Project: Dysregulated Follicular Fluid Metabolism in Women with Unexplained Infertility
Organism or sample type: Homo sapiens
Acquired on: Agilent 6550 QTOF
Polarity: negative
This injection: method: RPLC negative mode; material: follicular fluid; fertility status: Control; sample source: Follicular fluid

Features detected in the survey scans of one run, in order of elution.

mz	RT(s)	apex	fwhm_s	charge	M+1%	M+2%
121.0259	192	3.6e2	14	-	-	-
148.9458	192	3.3e2	14	-	-	-
331.9141	192	3.0e2	17	-	-	-
223.8345	193	1.5e3	49	-	-	-
180.9837	193	8.0e2	24	-	-	-
152.8773	193	6.1e2	6	-	-	-
279.8499	193	5.5e2	78	-	-	-
406.8907	193	5.3e2	17	-	-	-
210.8373	193	5.2e2	36	-	-	-
194.9009	193	4.9e2	16	-	-	-
260.9255	194	3.3e2	11	-	-	-
142.9882	194	3.3e2	17	-	-	-
170.8792	195	7.6e2	37	-	-	-
162.9958	195	4.9e2	69	-	-	-
261.8066	195	3.9e2	14	-	-	-
182.9497	196	8.0e2	58	-	-	-
239.0851	196	5.4e2	23	-	-	-
264.7753	196	5.1e2	18	-	-	-
222.8399	197	8.2e2	19	-	-	-
135.8893	197	4.5e2	19	-	-	-
270.8590	197	3.3e2	8	-	-	-
174.9183	198	1.2e3	23	-	-	-
220.8424	198	1.1e3	19	-	-	-
258.8136	198	9.6e2	41	-	-	-
202.7982	198	7.9e2	42	-	-	-
270.7922	198	5.6e2	22	-	-	-
204.8194	198	5.0e2	30	-	-	-
190.8865	198	4.2e2	17	-	-	-
348.8788	198	3.0e2	15	-	-	-
262.7765	199	9.2e2	13	-	-	-
295.0399	199	8.3e2	12	-	-	-
198.9481	202	8.8e2	23	-	-	-
208.9297	202	8.1e2	53	-	-	-
242.9829	203	7.2e2	14	-	-	-
246.9203	203	5.1e2	23	-	-	-
312.8757	203	4.8e2	10	-	-	-
156.9505	204	1.1e3	32	-	-	-
217.8448	204	8.9e2	68	-	-	-
152.8791	204	7.8e2	69	-	-	-
158.9154	204	6.2e2	58	-	-	-
